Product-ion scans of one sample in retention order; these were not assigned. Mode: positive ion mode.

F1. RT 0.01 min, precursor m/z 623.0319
623.032 (100), 540.004 (84), 477.986 (37), 558.017 (32), 475.988 (24), 393.963 (22), 455.985 (17), 413.971 (13), 541.007 (11), 415.965 (11)

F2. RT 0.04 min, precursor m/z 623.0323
623.031 (100), 540.004 (89), 477.985 (33), 558.015 (29), 393.964 (21), 475.989 (18), 455.984 (17), 415.967 (12), 413.971 (12), 331.943 (10)

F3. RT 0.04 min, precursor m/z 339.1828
339.184 (100), 161.113 (7), 144.967 (6), 226.892 (6), 276.947 (6), 197.992 (5), 220.916 (5)

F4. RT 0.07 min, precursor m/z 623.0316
623.032 (100), 540.004 (67), 477.984 (23), 558.014 (21), 475.990 (16), 455.983 (13), 393.962 (13), 413.972 (10), 415.966 (8), 331.942 (8)

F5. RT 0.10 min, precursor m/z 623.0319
623.031 (100), 540.004 (79), 477.984 (31), 558.014 (21), 475.990 (15), 393.965 (14), 455.982 (14), 415.966 (11), 541.006 (10), 413.970 (8)

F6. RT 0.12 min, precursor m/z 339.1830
339.181 (100), 337.165 (14), 119.057 (9), 244.903 (9), 216.901 (8), 143.058 (8), 116.955 (6), 175.088 (6), 331.205 (6), 135.087 (5)

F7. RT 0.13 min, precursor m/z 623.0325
623.032 (100), 540.003 (89), 477.986 (32), 558.015 (26), 393.963 (18), 475.989 (17), 455.982 (16), 415.966 (11), 413.971 (10), 541.005 (9)

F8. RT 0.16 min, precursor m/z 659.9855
341.197 (100), 339.182 (65), 355.215 (33), 342.201 (24), 357.192 (22), 343.213 (21), 340.186 (21), 355.179 (20), 353.198 (18), 343.177 (12)

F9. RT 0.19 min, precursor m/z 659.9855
341.198 (100), 339.182 (63), 355.213 (36), 340.187 (32), 343.213 (30), 357.194 (28), 342.206 (24), 355.180 (23), 325.204 (19), 327.220 (11)

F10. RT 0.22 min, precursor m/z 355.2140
218.965 (100), 200.953 (47), 182.941 (40), 220.964 (30), 219.967 (25), 190.968 (17), 201.955 (13), 183.944 (13), 202.951 (13), 162.970 (12)

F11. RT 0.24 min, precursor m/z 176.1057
88.990 (100), 176.106 (67), 117.025 (54), 174.090 (53), 84.994 (43), 116.078 (28), 128.079 (18), 114.061 (11), 89.026 (9), 107.004 (7)

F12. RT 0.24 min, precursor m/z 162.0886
162.088 (100), 102.060 (33), 103.008 (24), 160.073 (23), 84.994 (21), 116.078 (15), 114.062 (9), 98.064 (4), 128.077 (3), 86.027 (3)

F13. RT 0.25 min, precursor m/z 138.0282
138.028 (100), 94.032 (52), 92.016 (41), 93.024 (17), 77.998 (14), 110.030 (12), 79.006 (8), 96.012 (8), 65.001 (4), 95.036 (4)

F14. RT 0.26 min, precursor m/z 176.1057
88.989 (100), 176.105 (53), 174.090 (51), 117.025 (47), 84.994 (43), 116.077 (20), 128.079 (19), 114.062 (13), 89.026 (8), 84.047 (8)

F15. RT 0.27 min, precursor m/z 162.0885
162.088 (100), 102.061 (27), 160.071 (22), 84.995 (20), 103.008 (20), 116.077 (16), 114.062 (16), 100.044 (5), 98.063 (4), 101.027 (4)

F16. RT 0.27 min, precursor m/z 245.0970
186.078 (100), 245.097 (47), 137.044 (31), 230.072 (30), 184.063 (24), 150.054 (21), 209.073 (12), 151.061 (10), 187.083 (8), 155.056 (7)

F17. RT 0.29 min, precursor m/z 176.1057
88.989 (100), 176.106 (67), 174.089 (60), 84.994 (54), 117.026 (47), 116.077 (27), 128.078 (22), 114.062 (19), 161.023 (18), 133.025 (18)

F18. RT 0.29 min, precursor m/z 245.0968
186.078 (100), 245.097 (49), 137.044 (32), 230.072 (28), 184.063 (26), 150.053 (21), 209.073 (12), 151.061 (10), 155.055 (10), 183.055 (8)

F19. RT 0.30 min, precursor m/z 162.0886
162.089 (100), 160.074 (34), 101.029 (29), 102.059 (27), 144.056 (26), 84.993 (25), 116.077 (15), 143.047 (13), 114.062 (13), 103.008 (12)

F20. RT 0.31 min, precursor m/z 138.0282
138.028 (100), 94.032 (60), 92.016 (50), 93.024 (21), 77.998 (14), 110.029 (14), 96.012 (11), 79.006 (8), 65.001 (7), 95.036 (4)

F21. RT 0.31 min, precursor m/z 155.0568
109.045 (100), 110.053 (70), 155.057 (52), 95.028 (20), 137.044 (13), 111.058 (8), 68.011 (3)

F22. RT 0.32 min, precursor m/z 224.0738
146.034 (100), 178.063 (84), 176.048 (48), 147.041 (38), 151.050 (35), 118.036 (32), 161.023 (14), 103.021 (13), 163.042 (13), 131.025 (10)

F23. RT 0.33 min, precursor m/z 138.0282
138.028 (100), 94.032 (58), 92.016 (47), 93.024 (19), 110.030 (14), 96.012 (10), 77.997 (8), 79.006 (6), 95.035 (6), 65.001 (4)

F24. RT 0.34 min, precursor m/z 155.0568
109.045 (100), 110.053 (56), 155.057 (52), 95.028 (18), 137.044 (9), 111.058 (7), 68.012 (4)

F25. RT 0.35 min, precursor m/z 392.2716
392.271 (100), 100.044 (64), 376.240 (64), 149.071 (59), 203.087 (53), 374.264 (52), 105.038 (50), 157.077 (49), 145.075 (46), 161.072 (44)

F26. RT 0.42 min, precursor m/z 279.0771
124.058 (100), 108.014 (66), 204.024 (58), 155.987 (52), 186.012 (41), 92.016 (27), 213.094 (26), 279.077 (14), 122.042 (11), 125.061 (8)

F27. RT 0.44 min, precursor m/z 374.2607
374.259 (100), 58.027 (83), 355.179 (35), 119.058 (16), 338.171 (11), 145.078 (10), 177.068 (9), 225.144 (9), 59.030 (9), 175.055 (9)

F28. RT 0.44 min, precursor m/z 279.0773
124.058 (100), 108.014 (63), 204.024 (54), 155.987 (49), 186.011 (38), 92.016 (32), 213.094 (21), 279.077 (12), 122.043 (9), 95.028 (6)

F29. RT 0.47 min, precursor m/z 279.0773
124.058 (100), 108.013 (69), 155.987 (55), 204.024 (53), 186.012 (40), 92.016 (35), 213.095 (22), 279.077 (12), 122.043 (12), 125.061 (7)

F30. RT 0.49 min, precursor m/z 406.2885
406.288 (100), 374.261 (10), 181.101 (2), 375.264 (2), 404.200 (2), 331.144 (2), 133.073 (2), 107.053 (2), 185.112 (2), 163.088 (2)

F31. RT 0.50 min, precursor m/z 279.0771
124.058 (100), 108.013 (48), 204.025 (42), 155.988 (40), 186.011 (38), 92.016 (22), 213.093 (14), 122.043 (10), 279.077 (10), 163.053 (9)

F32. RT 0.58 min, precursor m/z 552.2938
236.075 (100), 208.077 (20), 237.078 (14), 552.292 (6), 178.064 (3), 209.081 (2)

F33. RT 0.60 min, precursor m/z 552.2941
236.075 (100), 208.078 (21), 237.078 (14), 552.294 (5), 209.081 (3), 178.063 (2)

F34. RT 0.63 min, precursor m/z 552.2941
236.074 (100), 208.078 (20), 237.078 (15), 552.290 (5), 178.064 (4), 209.080 (3)

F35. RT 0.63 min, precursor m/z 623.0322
623.032 (100), 540.003 (78), 477.986 (31), 558.015 (26), 475.989 (18), 393.963 (17), 455.983 (13), 413.971 (11), 541.009 (10), 331.943 (10)

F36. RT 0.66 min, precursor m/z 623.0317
623.032 (100), 540.004 (73), 477.985 (29), 558.015 (27), 393.963 (19), 475.990 (15), 455.982 (13), 415.964 (10), 413.971 (9), 331.945 (7)

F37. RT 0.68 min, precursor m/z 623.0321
623.032 (100), 540.003 (82), 477.985 (37), 558.015 (28), 455.983 (17), 475.988 (17), 393.963 (16), 415.964 (11), 413.970 (11), 331.944 (9)

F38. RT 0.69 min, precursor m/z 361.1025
302.062 (100), 361.103 (84), 289.054 (30), 303.065 (19), 290.057 (4), 304.062 (4), 288.045 (3), 319.089 (2), 275.041 (2)

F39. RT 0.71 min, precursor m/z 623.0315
623.032 (100), 540.004 (81), 477.984 (30), 558.016 (27), 475.989 (17), 393.963 (17), 455.983 (14), 413.970 (11), 541.006 (9), 331.943 (8)

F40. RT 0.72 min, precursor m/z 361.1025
302.063 (100), 361.103 (85), 289.054 (32), 303.064 (15), 304.059 (7), 290.058 (5), 145.075 (4), 105.038 (3), 93.036 (3), 275.036 (3)

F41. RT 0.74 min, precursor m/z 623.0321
623.031 (100), 540.003 (79), 477.986 (29), 558.015 (23), 475.988 (16), 393.964 (14), 455.981 (14), 413.970 (11), 541.005 (9), 415.966 (9)

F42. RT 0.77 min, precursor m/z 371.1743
371.174 (100), 355.179 (46), 353.161 (45), 369.194 (23), 337.166 (14), 369.166 (13), 354.166 (11), 157.075 (11), 191.091 (9), 123.057 (9)

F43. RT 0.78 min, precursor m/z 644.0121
325.202 (100), 327.217 (87), 339.183 (81), 341.195 (33), 326.205 (32), 340.186 (26), 328.220 (23), 644.013 (20), 327.181 (12), 342.204 (11)

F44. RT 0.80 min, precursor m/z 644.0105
325.203 (100), 339.182 (93), 327.217 (83), 341.197 (65), 326.207 (35), 328.219 (25), 644.015 (22), 340.183 (20), 329.124 (18), 343.211 (12)

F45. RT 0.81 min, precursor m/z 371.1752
371.177 (100), 355.176 (40), 369.191 (19), 353.165 (16), 356.187 (11), 147.091 (10), 119.057 (9), 197.113 (9), 135.055 (9), 185.113 (9)

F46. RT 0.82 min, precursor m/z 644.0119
339.183 (100), 327.216 (97), 325.203 (94), 341.197 (68), 329.128 (23), 340.186 (23), 343.214 (23), 644.013 (23), 328.220 (23), 326.209 (22)

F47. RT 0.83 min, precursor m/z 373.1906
373.191 (100), 371.174 (66), 355.179 (39), 353.164 (15), 337.167 (11), 211.128 (10), 356.176 (9), 313.127 (9), 175.090 (8), 259.120 (8)

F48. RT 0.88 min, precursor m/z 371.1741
371.174 (100), 353.164 (58), 355.179 (43), 313.131 (22), 337.165 (18), 341.160 (12), 369.197 (12), 314.129 (10), 188.897 (9), 206.909 (8)

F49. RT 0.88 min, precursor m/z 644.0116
325.204 (100), 327.220 (80), 339.184 (63), 341.196 (35), 326.207 (32), 328.222 (24), 644.016 (21), 279.144 (13), 340.187 (13), 323.188 (12)

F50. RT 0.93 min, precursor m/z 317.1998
119.057 (100), 145.075 (100), 105.039 (100), 133.074 (99), 107.055 (98), 131.058 (93), 157.076 (91), 161.072 (86), 183.095 (78), 147.091 (76)

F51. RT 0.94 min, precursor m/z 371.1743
371.174 (100), 355.178 (44), 313.129 (20), 353.166 (14), 337.170 (14), 369.157 (9), 98.956 (8), 171.096 (8), 189.071 (7), 252.954 (6)

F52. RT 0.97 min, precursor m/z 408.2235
390.211 (100), 392.209 (38), 391.215 (26), 354.233 (11), 408.223 (6), 171.094 (5), 405.216 (4), 159.092 (4), 119.057 (4), 393.214 (4)

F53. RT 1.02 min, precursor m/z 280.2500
280.250 (100), 109.070 (20), 262.239 (18), 161.108 (13), 119.057 (13), 121.071 (11), 147.090 (11), 81.035 (10), 133.075 (7), 95.053 (7)

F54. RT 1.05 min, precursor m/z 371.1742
371.173 (100), 355.176 (19), 369.198 (18), 353.161 (8), 339.144 (7), 341.161 (7), 206.906 (6), 260.946 (6), 369.156 (5), 355.938 (5)

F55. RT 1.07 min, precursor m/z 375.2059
339.183 (100), 375.204 (93), 373.190 (84), 357.192 (60), 355.180 (24), 358.193 (24), 340.188 (15), 159.092 (14), 95.053 (13), 359.173 (13)

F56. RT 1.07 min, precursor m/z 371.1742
371.174 (100), 355.177 (25), 353.164 (21), 369.191 (19), 339.184 (13), 369.157 (11), 357.192 (11), 95.052 (9), 119.055 (8), 337.167 (7)

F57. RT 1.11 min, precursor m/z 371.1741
371.175 (100), 369.159 (16), 355.174 (16), 369.189 (15), 105.038 (12), 353.164 (10), 93.037 (10), 333.939 (8), 297.981 (8), 173.071 (7)

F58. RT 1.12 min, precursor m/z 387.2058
355.179 (100), 387.206 (97), 356.182 (33), 337.166 (24), 327.221 (13), 353.173 (12), 385.190 (12), 341.120 (12), 357.154 (10), 331.142 (9)

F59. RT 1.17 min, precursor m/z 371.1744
371.174 (100), 355.178 (43), 337.168 (22), 353.166 (18), 145.075 (12), 369.196 (8), 157.075 (8), 131.057 (7), 369.156 (7), 107.052 (7)

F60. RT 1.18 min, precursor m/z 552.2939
552.293 (100), 236.074 (59), 237.077 (10), 208.077 (9), 534.279 (5), 508.300 (3), 524.304 (2), 222.066 (2), 147.091 (2), 490.295 (2)

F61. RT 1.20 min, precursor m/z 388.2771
355.178 (100), 356.184 (26), 337.168 (19), 357.176 (10), 369.192 (8), 369.163 (7), 58.026 (7), 358.162 (7), 329.121 (6), 359.181 (6)

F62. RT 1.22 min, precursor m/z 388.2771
355.179 (100), 356.183 (32), 337.167 (29), 369.196 (16), 370.199 (6), 369.165 (6), 338.173 (6), 357.181 (4), 357.161 (4), 159.096 (3)

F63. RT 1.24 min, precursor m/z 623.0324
623.032 (100), 540.004 (75), 477.985 (30), 558.014 (28), 393.963 (17), 475.991 (16), 455.983 (13), 415.966 (12), 413.970 (11), 331.943 (9)

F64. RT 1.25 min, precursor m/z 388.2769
355.178 (100), 369.195 (99), 337.167 (47), 356.184 (23), 370.197 (17), 338.167 (13), 357.189 (6), 58.027 (6), 371.200 (5), 357.160 (5)

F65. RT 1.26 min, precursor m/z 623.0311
623.032 (100), 540.003 (81), 477.984 (29), 558.016 (26), 393.963 (18), 475.989 (16), 455.984 (13), 331.944 (9), 541.006 (9), 415.965 (8)

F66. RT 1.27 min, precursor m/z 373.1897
373.189 (100), 371.175 (31), 355.176 (21), 313.126 (7), 131.058 (7), 143.058 (6), 121.074 (6), 337.165 (5), 169.077 (5), 119.056 (5)

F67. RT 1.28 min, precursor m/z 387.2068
355.179 (100), 387.207 (93), 369.194 (43), 337.168 (23), 356.182 (18), 370.197 (11), 338.174 (7), 325.202 (5), 357.196 (3), 385.155 (3)

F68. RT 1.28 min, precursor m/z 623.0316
623.033 (100), 540.004 (75), 477.985 (28), 558.014 (26), 475.990 (18), 393.962 (15), 455.981 (14), 415.965 (12), 413.969 (9), 541.005 (9)

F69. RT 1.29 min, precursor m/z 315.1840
119.056 (100), 105.038 (84), 145.075 (65), 143.059 (63), 133.074 (62), 157.078 (60), 109.035 (60), 131.057 (56), 147.090 (55), 173.108 (53)

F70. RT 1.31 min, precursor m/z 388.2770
355.178 (100), 356.182 (28), 337.166 (22), 369.195 (21), 338.171 (9), 58.027 (6), 370.193 (6), 357.182 (3), 119.058 (2), 388.279 (2)

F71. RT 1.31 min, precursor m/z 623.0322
623.032 (100), 540.004 (78), 477.985 (32), 558.016 (23), 393.963 (16), 475.991 (16), 455.983 (15), 413.973 (11), 415.969 (10), 541.005 (9)

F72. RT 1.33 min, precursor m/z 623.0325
623.032 (100), 540.004 (80), 477.985 (32), 558.016 (26), 393.964 (23), 475.989 (20), 455.983 (16), 413.969 (11), 415.966 (10), 331.942 (9)

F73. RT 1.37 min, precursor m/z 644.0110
325.204 (100), 327.218 (78), 341.197 (55), 339.185 (53), 644.015 (22), 326.210 (18), 340.187 (15), 343.213 (9), 328.225 (9), 325.147 (8)

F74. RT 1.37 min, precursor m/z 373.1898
373.190 (100), 371.173 (36), 355.177 (29), 313.127 (17), 105.038 (13), 371.213 (12), 315.183 (11), 175.092 (10), 121.073 (9), 356.181 (9)

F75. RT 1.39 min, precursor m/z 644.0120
325.202 (100), 327.218 (89), 339.184 (80), 341.197 (45), 644.009 (44), 340.186 (25), 326.210 (22), 328.218 (19), 342.204 (15), 343.216 (13)

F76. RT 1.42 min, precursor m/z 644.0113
325.203 (100), 339.182 (84), 327.219 (78), 341.202 (62), 328.221 (23), 340.185 (20), 644.019 (20), 326.208 (15), 343.216 (15), 342.209 (14)

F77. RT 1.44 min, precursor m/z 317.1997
145.076 (100), 133.074 (87), 119.057 (82), 161.072 (72), 93.036 (58), 159.093 (56), 157.075 (55), 105.038 (51), 131.058 (50), 155.059 (48)

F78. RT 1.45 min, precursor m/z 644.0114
325.204 (100), 327.220 (69), 339.181 (52), 341.199 (41), 644.006 (26), 326.208 (24), 328.221 (18), 340.186 (15), 342.205 (14), 343.211 (14)

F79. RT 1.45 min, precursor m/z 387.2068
387.204 (100), 369.194 (40), 337.165 (40), 355.179 (39), 325.205 (20), 356.186 (15), 133.077 (12), 313.124 (12), 385.219 (12), 385.187 (11)

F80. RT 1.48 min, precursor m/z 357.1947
357.192 (100), 355.181 (53), 355.212 (34), 337.166 (26), 339.184 (26), 131.059 (12), 105.038 (9), 185.111 (8), 155.062 (8), 91.020 (8)

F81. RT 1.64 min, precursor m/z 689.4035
355.178 (100), 357.194 (35), 356.181 (22), 358.197 (7), 337.168 (6), 373.189 (2)

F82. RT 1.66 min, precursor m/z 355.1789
355.179 (100), 337.165 (29), 339.184 (23), 353.206 (6), 338.167 (4), 327.180 (3), 340.180 (3), 169.078 (2), 159.092 (2), 300.152 (2)

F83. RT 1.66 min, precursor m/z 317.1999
133.073 (100), 145.075 (99), 157.077 (94), 171.094 (90), 105.039 (90), 159.092 (83), 119.056 (83), 147.092 (78), 131.058 (75), 143.060 (73)

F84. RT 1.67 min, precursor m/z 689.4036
355.179 (100), 357.194 (53), 356.183 (24), 358.197 (7), 339.182 (7), 337.166 (6), 371.173 (4), 373.190 (4), 340.183 (2), 353.162 (2)

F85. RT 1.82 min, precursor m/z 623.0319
623.031 (100), 540.004 (84), 477.986 (37), 558.015 (29), 393.964 (18), 475.991 (16), 455.982 (15), 541.009 (10), 415.967 (10), 331.943 (10)

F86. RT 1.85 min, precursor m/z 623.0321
623.031 (100), 540.004 (79), 477.985 (31), 558.016 (25), 393.963 (21), 475.990 (20), 455.981 (16), 413.972 (14), 415.967 (12), 331.943 (10)

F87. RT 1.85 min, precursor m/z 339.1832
339.182 (100), 163.108 (11), 95.016 (9), 123.057 (7), 157.076 (7), 279.108 (6), 155.059 (6), 151.085 (6), 161.073 (6), 209.117 (6)

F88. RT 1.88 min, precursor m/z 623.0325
623.031 (100), 540.003 (82), 477.985 (30), 558.014 (25), 393.964 (20), 475.991 (17), 455.983 (17), 413.971 (13), 331.944 (12), 415.966 (11)

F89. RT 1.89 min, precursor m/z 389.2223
389.222 (100), 177.066 (69), 339.186 (43), 357.194 (42), 207.078 (32), 387.166 (20), 387.203 (20), 331.144 (13), 340.187 (9), 371.193 (7)

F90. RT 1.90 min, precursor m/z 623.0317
623.032 (100), 540.004 (87), 477.986 (35), 558.015 (24), 393.963 (19), 475.988 (17), 455.984 (15), 415.966 (15), 413.970 (11), 541.007 (10)

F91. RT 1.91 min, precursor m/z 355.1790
355.179 (100), 337.166 (22), 353.204 (9), 327.177 (9), 339.181 (8), 147.055 (6), 251.163 (5), 353.173 (5), 81.036 (5), 133.074 (4)

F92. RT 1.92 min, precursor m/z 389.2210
177.066 (100), 387.205 (77), 389.221 (68), 207.079 (44), 387.175 (42), 339.184 (28), 143.059 (13), 105.039 (12), 173.073 (11), 203.048 (10)

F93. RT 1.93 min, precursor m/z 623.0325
623.031 (100), 540.003 (85), 477.985 (30), 558.015 (26), 455.983 (18), 393.964 (18), 475.988 (17), 413.970 (12), 415.966 (9), 331.943 (9)

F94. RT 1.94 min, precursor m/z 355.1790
355.178 (100), 339.185 (12), 337.164 (11), 353.201 (8), 162.076 (5), 145.077 (5), 353.166 (4), 243.115 (4), 93.036 (3), 232.916 (3)

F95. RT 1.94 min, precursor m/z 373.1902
373.190 (100), 355.177 (41), 371.172 (23), 337.167 (13), 181.082 (7), 159.094 (6), 297.174 (5), 251.163 (5), 197.111 (4), 371.211 (4)

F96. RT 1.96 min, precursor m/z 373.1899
373.190 (100), 355.179 (44), 371.172 (10), 131.057 (8), 337.170 (7), 371.204 (7), 105.038 (4), 107.054 (4), 119.055 (4), 163.090 (4)

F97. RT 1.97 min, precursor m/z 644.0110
325.203 (100), 327.218 (93), 339.181 (49), 341.199 (37), 340.189 (26), 328.225 (17), 326.208 (16), 357.195 (13), 343.217 (12), 342.202 (12)

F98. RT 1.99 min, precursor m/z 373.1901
373.188 (100), 355.178 (37), 371.175 (18), 337.165 (10), 356.182 (6), 197.112 (5), 169.080 (5), 135.053 (4), 147.054 (4), 327.140 (4)

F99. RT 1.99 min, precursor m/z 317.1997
119.057 (100), 145.075 (74), 159.092 (72), 133.074 (64), 157.077 (60), 171.094 (59), 105.038 (59), 161.073 (57), 131.058 (53), 183.094 (51)

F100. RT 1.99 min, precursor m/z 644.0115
325.201 (100), 327.220 (85), 341.198 (67), 339.183 (57), 644.008 (47), 328.224 (28), 340.189 (23), 326.204 (18), 343.182 (17), 342.196 (12)

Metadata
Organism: Sarcophyton glaucum
Mass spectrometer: maXis
Preparation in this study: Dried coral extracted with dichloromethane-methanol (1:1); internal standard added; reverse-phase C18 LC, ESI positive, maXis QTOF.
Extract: dichloromethane-methanol (1:1)
Method: C18 reverse phase, ESI positive, maXis
Genotype: clade F
Material: soft coral tissue, dried
Latitude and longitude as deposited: 7.54 N, 134.47 E
Dataset: Sarcophyton coral samples from Palau
